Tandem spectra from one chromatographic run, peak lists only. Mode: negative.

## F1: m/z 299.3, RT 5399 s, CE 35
BEGIN PEAKS
283.2; 35
282.2; 14
281.3; 100
280.7; 31
267.4; 13
255.4; 34
254.6; 46
253.2; 48
245.4; 12
237.1; 21
END PEAKS

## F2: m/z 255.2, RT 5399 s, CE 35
BEGIN PEAKS
238.1; 6
237.1; 72
211.2; 100
195.0; 4
183.3; 3
END PEAKS

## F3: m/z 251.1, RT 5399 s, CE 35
BEGIN PEAKS
251.2; 77
235.3; 13
233.1; 26
209.3; 100
208.2; 9
207.4; 10
195.2; 75
183.2; 23
178.5; 14
97.0; 12
END PEAKS

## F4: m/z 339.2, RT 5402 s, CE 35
BEGIN PEAKS
339.5; 8
323.3; 30
321.3; 100
295.2; 10
275.4; 10
271.3; 9
253.0; 5
198.0; 6
197.2; 6
183.0; 55
END PEAKS

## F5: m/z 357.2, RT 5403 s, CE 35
BEGIN PEAKS
343.3; 4
341.3; 100
END PEAKS

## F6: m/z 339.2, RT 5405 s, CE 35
BEGIN PEAKS
339.2; 6
323.3; 51
321.2; 100
311.3; 5
296.1; 5
295.2; 14
271.4; 7
197.1; 6
183.0; 67
170.2; 4
END PEAKS

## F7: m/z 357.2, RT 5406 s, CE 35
BEGIN PEAKS
343.2; 4
341.4; 100
END PEAKS

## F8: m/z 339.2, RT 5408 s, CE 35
BEGIN PEAKS
323.3; 54
321.2; 100
295.3; 8
276.7; 3
275.2; 4
271.3; 5
239.1; 6
197.1; 3
184.0; 9
183.0; 64
END PEAKS

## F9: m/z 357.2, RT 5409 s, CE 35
BEGIN PEAKS
343.1; 9
341.3; 100
END PEAKS

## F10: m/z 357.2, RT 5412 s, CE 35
BEGIN PEAKS
341.2; 21
339.3; 100
313.3; 6
299.3; 4
285.3; 4
271.3; 5
243.2; 5
229.2; 4
215.4; 4
201.2; 4
END PEAKS

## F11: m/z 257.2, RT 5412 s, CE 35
BEGIN PEAKS
241.2; 14
239.2; 100
228.0; 5
213.1; 43
211.2; 28
195.2; 10
172.2; 9
169.2; 6
92.9; 6
75.1; 7
END PEAKS

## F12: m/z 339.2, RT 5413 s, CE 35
BEGIN PEAKS
339.0; 5
323.4; 50
322.0; 8
321.2; 100
295.3; 7
225.1; 6
197.1; 6
184.0; 6
183.0; 52
170.1; 4
END PEAKS

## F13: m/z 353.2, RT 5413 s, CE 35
BEGIN PEAKS
337.3; 25
336.2; 10
335.3; 100
317.4; 7
309.3; 9
285.2; 6
277.3; 6
259.2; 24
201.3; 3
183.3; 3
END PEAKS

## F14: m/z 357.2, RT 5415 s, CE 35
BEGIN PEAKS
341.4; 17
339.3; 100
323.4; 8
321.5; 5
313.2; 6
299.3; 4
297.4; 5
285.3; 5
257.1; 4
END PEAKS

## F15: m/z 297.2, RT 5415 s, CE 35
BEGIN PEAKS
297.4; 19
281.2; 12
279.1; 73
262.0; 26
253.2; 100
237.2; 17
233.3; 12
225.4; 17
184.0; 32
183.0; 74
END PEAKS

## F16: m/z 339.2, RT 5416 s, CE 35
BEGIN PEAKS
339.3; 5
323.3; 54
321.3; 100
311.4; 5
295.4; 10
294.6; 5
275.2; 8
197.0; 10
184.1; 13
183.0; 71
END PEAKS

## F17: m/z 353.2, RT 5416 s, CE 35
BEGIN PEAKS
337.2; 22
336.2; 6
335.2; 100
309.3; 9
297.3; 3
259.3; 10
END PEAKS

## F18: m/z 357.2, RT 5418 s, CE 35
BEGIN PEAKS
341.3; 24
339.3; 100
323.2; 7
321.1; 5
299.3; 6
285.4; 5
271.3; 3
243.3; 4
215.2; 4
185.2; 3
END PEAKS

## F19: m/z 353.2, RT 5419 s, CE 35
BEGIN PEAKS
337.2; 26
336.6; 13
335.3; 100
309.2; 5
259.3; 9
END PEAKS

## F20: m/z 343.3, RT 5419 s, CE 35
BEGIN PEAKS
327.2; 4
325.3; 100
315.3; 6
311.4; 4
299.0; 7
285.2; 4
END PEAKS

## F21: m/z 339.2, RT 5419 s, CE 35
BEGIN PEAKS
339.3; 4
323.3; 48
321.4; 100
320.7; 11
303.3; 5
295.2; 8
275.3; 6
271.2; 7
184.0; 6
183.0; 66
END PEAKS

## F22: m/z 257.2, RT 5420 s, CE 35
BEGIN PEAKS
240.9; 5
240.1; 6
239.1; 100
221.2; 6
213.1; 19
211.2; 44
195.1; 18
183.0; 6
151.3; 9
144.8; 5
END PEAKS

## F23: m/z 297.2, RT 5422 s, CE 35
BEGIN PEAKS
282.1; 7
281.2; 9
279.3; 46
261.8; 16
253.3; 100
237.2; 9
225.2; 7
208.1; 6
184.0; 15
183.0; 59
END PEAKS

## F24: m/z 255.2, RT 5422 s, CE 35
BEGIN PEAKS
238.1; 4
237.1; 62
211.3; 100
END PEAKS

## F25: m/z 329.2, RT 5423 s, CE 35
BEGIN PEAKS
313.3; 8
311.3; 100
293.4; 13
267.1; 8
249.3; 10
235.3; 6
197.0; 3
END PEAKS

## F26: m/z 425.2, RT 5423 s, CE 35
BEGIN PEAKS
408.7; 21
407.6; 100
406.8; 28
381.2; 37
379.2; 25
363.4; 34
357.3; 42
353.4; 28
335.5; 41
165.2; 23
END PEAKS

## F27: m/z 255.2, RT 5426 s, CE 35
BEGIN PEAKS
238.0; 5
237.1; 59
211.2; 100
END PEAKS

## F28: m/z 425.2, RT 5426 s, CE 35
BEGIN PEAKS
410.2; 20
407.3; 100
397.3; 22
382.9; 30
381.0; 87
365.4; 21
363.8; 15
357.8; 23
325.0; 18
255.3; 26
END PEAKS

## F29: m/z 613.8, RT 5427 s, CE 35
BEGIN PEAKS
596.4; 26
595.5; 100
577.2; 15
569.5; 46
539.4; 17
531.1; 23
519.5; 21
312.4; 17
255.5; 16
215.3; 27
END PEAKS

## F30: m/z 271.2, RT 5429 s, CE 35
BEGIN PEAKS
255.3; 4
253.2; 100
251.2; 6
235.0; 9
233.3; 5
227.1; 21
225.2; 58
191.1; 5
130.1; 7
95.1; 7
END PEAKS

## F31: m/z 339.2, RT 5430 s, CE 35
BEGIN PEAKS
339.3; 5
323.3; 43
321.3; 100
311.2; 4
295.1; 7
271.2; 7
239.1; 4
197.1; 5
184.1; 8
183.0; 56
END PEAKS

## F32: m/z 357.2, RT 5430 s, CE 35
BEGIN PEAKS
343.2; 6
341.4; 100
340.3; 3
END PEAKS

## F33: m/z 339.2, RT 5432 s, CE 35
BEGIN PEAKS
339.3; 8
323.2; 55
321.2; 100
295.3; 9
283.2; 5
275.4; 9
271.3; 12
197.1; 7
184.0; 14
183.0; 49
END PEAKS

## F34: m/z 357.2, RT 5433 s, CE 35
BEGIN PEAKS
343.4; 4
342.7; 3
341.3; 100
END PEAKS

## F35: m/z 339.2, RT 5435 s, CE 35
BEGIN PEAKS
339.3; 6
323.2; 43
321.2; 100
311.4; 7
295.4; 7
294.6; 5
271.3; 12
196.9; 5
184.1; 15
183.0; 71
END PEAKS

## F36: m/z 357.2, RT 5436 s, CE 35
BEGIN PEAKS
343.4; 4
341.3; 100
END PEAKS

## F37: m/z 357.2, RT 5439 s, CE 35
BEGIN PEAKS
341.3; 26
339.3; 100
323.4; 6
315.3; 3
311.3; 4
299.0; 4
297.3; 3
285.2; 4
243.0; 4
171.1; 3
END PEAKS

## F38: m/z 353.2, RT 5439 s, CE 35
BEGIN PEAKS
337.3; 16
336.4; 4
335.2; 100
317.2; 5
311.4; 3
309.2; 9
295.2; 6
259.3; 12
END PEAKS

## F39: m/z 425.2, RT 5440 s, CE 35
BEGIN PEAKS
408.1; 15
407.3; 100
389.3; 4
381.3; 7
379.1; 20
363.4; 6
345.4; 5
269.5; 4
227.8; 4
177.0; 6
END PEAKS

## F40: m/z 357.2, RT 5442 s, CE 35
BEGIN PEAKS
341.2; 32
339.3; 100
323.4; 5
313.2; 4
299.4; 3
285.3; 5
187.1; 6
END PEAKS

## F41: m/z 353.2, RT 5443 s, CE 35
BEGIN PEAKS
337.2; 21
336.3; 6
335.3; 100
309.3; 5
297.4; 3
259.3; 14
END PEAKS

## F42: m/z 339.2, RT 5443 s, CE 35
BEGIN PEAKS
323.3; 35
321.3; 100
295.5; 8
294.7; 3
271.3; 7
198.1; 4
197.0; 4
184.1; 8
183.0; 46
129.0; 4
END PEAKS

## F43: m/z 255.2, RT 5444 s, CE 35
BEGIN PEAKS
241.1; 15
239.1; 100
237.4; 5
235.3; 4
221.4; 4
213.1; 32
211.4; 30
199.0; 5
197.3; 4
116.8; 4
END PEAKS

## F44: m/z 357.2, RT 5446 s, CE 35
BEGIN PEAKS
341.3; 29
339.4; 100
313.2; 3
311.3; 3
299.3; 6
271.3; 4
243.3; 6
229.1; 5
201.1; 5
187.0; 3
END PEAKS

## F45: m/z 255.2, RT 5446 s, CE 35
BEGIN PEAKS
237.9; 6
237.2; 62
227.2; 3
211.2; 100
END PEAKS

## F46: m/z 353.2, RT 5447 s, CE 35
BEGIN PEAKS
337.3; 21
336.2; 5
335.3; 100
325.4; 4
259.3; 13
197.0; 3
END PEAKS

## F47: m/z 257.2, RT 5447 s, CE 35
BEGIN PEAKS
241.2; 10
240.2; 6
239.1; 100
213.2; 45
211.2; 53
195.2; 18
177.3; 5
168.9; 8
123.1; 6
99.0; 5
END PEAKS

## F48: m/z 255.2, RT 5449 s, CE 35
BEGIN PEAKS
238.0; 3
237.2; 61
211.2; 100
183.1; 5
END PEAKS

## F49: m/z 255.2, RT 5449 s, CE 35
BEGIN PEAKS
241.1; 15
240.2; 13
239.2; 100
237.3; 6
220.9; 5
213.3; 5
211.1; 30
195.1; 11
137.0; 8
109.1; 5
END PEAKS

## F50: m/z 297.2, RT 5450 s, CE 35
BEGIN PEAKS
297.5; 8
281.3; 9
279.3; 39
261.9; 14
253.3; 100
240.1; 6
233.4; 7
225.3; 14
184.0; 18
183.0; 64
END PEAKS

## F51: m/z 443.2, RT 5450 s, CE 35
BEGIN PEAKS
425.2; 86
424.3; 17
399.3; 36
398.2; 16
397.2; 22
387.5; 100
353.4; 23
349.3; 25
293.1; 49
277.5; 13
END PEAKS

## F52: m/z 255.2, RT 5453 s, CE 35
BEGIN PEAKS
237.1; 71
211.3; 100
END PEAKS

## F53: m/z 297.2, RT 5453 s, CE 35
BEGIN PEAKS
281.2; 9
280.0; 5
279.2; 65
261.8; 7
253.3; 100
239.1; 5
237.2; 5
196.9; 10
184.1; 20
183.0; 68
END PEAKS

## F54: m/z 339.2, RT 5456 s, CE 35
BEGIN PEAKS
323.3; 33
321.3; 100
295.3; 10
277.2; 5
275.3; 5
271.1; 14
245.2; 5
197.1; 7
184.0; 10
183.0; 55
END PEAKS

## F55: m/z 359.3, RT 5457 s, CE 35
BEGIN PEAKS
343.4; 5
341.3; 100
END PEAKS

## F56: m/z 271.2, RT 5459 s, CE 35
BEGIN PEAKS
253.3; 100
251.5; 4
244.4; 4
235.2; 7
227.9; 5
227.1; 12
225.2; 41
214.8; 5
197.1; 7
183.3; 5
END PEAKS

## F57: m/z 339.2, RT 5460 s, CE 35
BEGIN PEAKS
339.5; 4
323.4; 44
321.2; 100
295.2; 8
275.3; 4
271.3; 14
245.4; 4
197.0; 4
184.1; 5
183.1; 62
END PEAKS

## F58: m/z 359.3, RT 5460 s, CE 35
BEGIN PEAKS
343.2; 5
341.3; 100
END PEAKS

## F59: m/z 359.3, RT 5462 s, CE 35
BEGIN PEAKS
343.4; 5
341.3; 100
END PEAKS

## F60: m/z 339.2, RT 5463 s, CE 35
BEGIN PEAKS
339.3; 9
323.2; 32
321.3; 100
311.3; 5
295.2; 11
271.3; 9
197.0; 4
184.1; 8
182.9; 50
170.1; 4
END PEAKS

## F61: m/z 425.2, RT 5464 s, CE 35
BEGIN PEAKS
408.3; 27
407.3; 100
390.1; 9
389.3; 13
381.3; 29
379.4; 37
353.2; 29
345.3; 9
327.1; 11
297.2; 11
END PEAKS

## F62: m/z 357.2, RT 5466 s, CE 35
BEGIN PEAKS
341.3; 20
339.3; 100
323.4; 5
315.4; 4
313.1; 4
297.2; 3
271.3; 5
263.4; 5
201.2; 3
187.2; 3
END PEAKS

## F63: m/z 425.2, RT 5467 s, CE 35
BEGIN PEAKS
407.5; 100
406.8; 59
381.5; 19
379.1; 27
363.4; 15
357.6; 12
353.5; 19
351.5; 21
347.4; 13
267.3; 11
END PEAKS

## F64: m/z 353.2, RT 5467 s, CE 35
BEGIN PEAKS
337.3; 26
336.3; 5
335.3; 100
309.1; 3
259.4; 6
END PEAKS

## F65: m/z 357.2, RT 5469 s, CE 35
BEGIN PEAKS
341.3; 18
339.3; 100
323.3; 7
315.3; 5
285.3; 5
271.3; 7
243.3; 8
229.3; 6
215.2; 4
199.1; 4
END PEAKS

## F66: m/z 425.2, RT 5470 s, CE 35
BEGIN PEAKS
408.0; 10
407.3; 100
405.1; 5
381.4; 27
377.9; 5
367.5; 4
356.4; 4
353.6; 4
340.4; 5
325.2; 5
END PEAKS

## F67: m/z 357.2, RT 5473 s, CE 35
BEGIN PEAKS
341.3; 25
339.3; 100
323.3; 5
299.4; 6
285.3; 3
273.1; 4
271.3; 3
243.0; 3
END PEAKS

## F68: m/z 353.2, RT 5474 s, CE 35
BEGIN PEAKS
337.3; 34
336.3; 6
335.3; 100
309.3; 9
275.4; 3
259.2; 11
END PEAKS

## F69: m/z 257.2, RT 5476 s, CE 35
BEGIN PEAKS
241.2; 9
239.1; 100
229.2; 8
221.3; 11
213.1; 51
211.3; 54
199.3; 5
197.1; 6
195.1; 15
143.1; 5
END PEAKS

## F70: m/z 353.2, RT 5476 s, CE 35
BEGIN PEAKS
337.4; 20
335.2; 100
309.2; 3
307.0; 4
259.2; 19
183.0; 4
END PEAKS

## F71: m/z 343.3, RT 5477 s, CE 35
BEGIN PEAKS
327.4; 3
326.7; 5
325.4; 100
324.6; 9
311.4; 10
299.2; 8
END PEAKS

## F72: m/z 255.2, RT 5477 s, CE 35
BEGIN PEAKS
239.2; 7
238.0; 11
237.2; 69
227.3; 4
211.2; 100
END PEAKS

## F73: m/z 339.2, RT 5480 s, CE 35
BEGIN PEAKS
325.3; 33
324.3; 4
323.3; 100
298.3; 3
297.3; 55
295.3; 6
279.3; 9
257.2; 4
255.1; 3
END PEAKS

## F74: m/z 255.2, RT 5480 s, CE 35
BEGIN PEAKS
238.0; 4
237.1; 67
227.2; 3
211.2; 100
197.3; 4
183.2; 4
END PEAKS

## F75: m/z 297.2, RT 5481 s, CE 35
BEGIN PEAKS
281.3; 10
279.2; 76
261.8; 8
253.3; 100
252.2; 9
233.1; 9
225.1; 15
197.0; 14
184.0; 20
183.0; 88
END PEAKS

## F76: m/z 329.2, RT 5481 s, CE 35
BEGIN PEAKS
313.3; 6
311.3; 100
293.3; 9
285.4; 7
267.4; 7
249.3; 19
235.2; 4
END PEAKS

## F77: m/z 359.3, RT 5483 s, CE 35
BEGIN PEAKS
343.3; 4
341.3; 100
END PEAKS

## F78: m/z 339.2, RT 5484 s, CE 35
BEGIN PEAKS
339.4; 5
323.3; 41
321.3; 100
295.2; 12
277.3; 4
271.2; 18
197.0; 7
184.0; 8
183.0; 60
END PEAKS

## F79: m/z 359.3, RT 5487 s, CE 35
BEGIN PEAKS
343.3; 3
341.3; 100
END PEAKS

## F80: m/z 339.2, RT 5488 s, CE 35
BEGIN PEAKS
323.4; 35
321.3; 100
295.3; 6
281.2; 5
271.3; 9
268.1; 5
239.1; 5
197.1; 4
184.1; 9
183.0; 64
END PEAKS

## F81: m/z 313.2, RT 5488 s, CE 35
BEGIN PEAKS
313.4; 8
295.3; 100
269.4; 24
267.2; 13
255.1; 6
253.3; 45
251.4; 33
239.3; 6
187.0; 7
184.9; 20
END PEAKS

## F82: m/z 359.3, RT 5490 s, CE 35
BEGIN PEAKS
343.3; 4
341.3; 100
END PEAKS

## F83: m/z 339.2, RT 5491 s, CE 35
BEGIN PEAKS
339.2; 9
323.3; 42
321.3; 100
295.4; 13
275.3; 6
271.3; 8
197.0; 6
184.0; 5
183.1; 59
169.9; 7
END PEAKS

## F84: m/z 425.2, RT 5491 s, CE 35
BEGIN PEAKS
411.4; 11
409.3; 13
408.5; 16
407.3; 100
406.5; 32
393.4; 13
392.1; 11
381.3; 25
379.1; 11
363.4; 16
END PEAKS

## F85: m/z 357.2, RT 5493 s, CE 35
BEGIN PEAKS
341.2; 17
339.3; 100
323.3; 4
310.4; 5
299.5; 6
271.3; 5
257.3; 5
229.4; 3
201.1; 3
187.1; 4
END PEAKS

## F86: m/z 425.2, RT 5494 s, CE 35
BEGIN PEAKS
408.2; 11
407.2; 100
397.2; 11
393.4; 9
389.4; 19
381.4; 14
379.2; 24
363.4; 21
353.5; 14
327.6; 10
END PEAKS

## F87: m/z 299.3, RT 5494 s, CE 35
BEGIN PEAKS
284.3; 16
283.1; 59
281.1; 100
263.8; 16
263.1; 9
255.4; 26
254.5; 17
253.3; 31
237.1; 19
227.3; 14
END PEAKS

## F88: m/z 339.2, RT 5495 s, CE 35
BEGIN PEAKS
325.2; 32
324.5; 4
323.2; 100
305.4; 5
298.4; 5
297.3; 55
281.3; 6
279.4; 12
255.3; 5
199.1; 12
END PEAKS

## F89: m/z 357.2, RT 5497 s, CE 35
BEGIN PEAKS
341.4; 16
339.3; 100
323.4; 5
321.4; 4
315.2; 3
299.3; 5
285.2; 4
257.1; 3
215.2; 5
187.1; 5
END PEAKS

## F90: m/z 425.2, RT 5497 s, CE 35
BEGIN PEAKS
407.4; 100
406.6; 28
398.6; 14
383.4; 16
381.4; 39
379.2; 30
357.0; 21
353.2; 14
327.4; 13
237.5; 13
END PEAKS

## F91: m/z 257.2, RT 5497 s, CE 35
BEGIN PEAKS
241.1; 31
239.9; 10
239.1; 100
229.3; 19
227.2; 13
221.1; 19
213.2; 61
211.3; 91
199.0; 12
195.2; 14
END PEAKS

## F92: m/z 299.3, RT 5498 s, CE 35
BEGIN PEAKS
283.0; 46
282.0; 15
281.2; 100
263.7; 18
257.0; 5
255.4; 18
254.7; 20
253.4; 37
237.4; 10
197.3; 6
END PEAKS

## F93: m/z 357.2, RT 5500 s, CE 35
BEGIN PEAKS
341.2; 18
339.3; 100
325.3; 5
323.3; 3
315.4; 4
313.3; 7
297.2; 6
285.3; 12
243.1; 5
201.1; 4
END PEAKS

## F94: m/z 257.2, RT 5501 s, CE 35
BEGIN PEAKS
239.1; 90
229.5; 12
213.1; 93
211.3; 100
199.2; 10
195.1; 33
183.3; 15
170.9; 21
129.8; 21
113.2; 13
END PEAKS

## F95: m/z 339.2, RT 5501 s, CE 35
BEGIN PEAKS
339.4; 9
323.4; 39
321.2; 100
297.3; 5
295.1; 8
275.3; 5
271.3; 10
197.2; 8
184.0; 8
183.0; 54
END PEAKS

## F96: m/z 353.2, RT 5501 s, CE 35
BEGIN PEAKS
337.4; 21
336.3; 5
335.3; 100
317.3; 4
309.5; 7
307.4; 3
285.2; 4
259.4; 6
END PEAKS

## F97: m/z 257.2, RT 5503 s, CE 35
BEGIN PEAKS
241.1; 29
239.2; 100
221.3; 9
213.3; 50
212.7; 12
211.3; 68
197.3; 22
195.2; 25
147.2; 8
96.9; 9
END PEAKS

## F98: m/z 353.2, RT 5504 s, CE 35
BEGIN PEAKS
337.3; 21
336.3; 4
335.3; 100
333.3; 4
325.4; 4
309.3; 7
307.3; 3
283.4; 4
259.4; 8
END PEAKS

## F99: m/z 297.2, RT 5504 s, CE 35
BEGIN PEAKS
281.3; 8
279.2; 61
269.2; 6
262.0; 9
253.2; 100
251.3; 8
235.4; 8
225.1; 10
184.1; 11
182.9; 65
END PEAKS

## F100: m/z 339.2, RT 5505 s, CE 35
BEGIN PEAKS
325.3; 29
324.6; 10
323.3; 100
305.3; 3
298.3; 5
297.4; 58
295.3; 3
279.3; 9
255.0; 5
199.0; 3
END PEAKS

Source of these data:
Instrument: LTQ-FT (Thermo Fisher Scientific)
Run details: blank or medium control
Data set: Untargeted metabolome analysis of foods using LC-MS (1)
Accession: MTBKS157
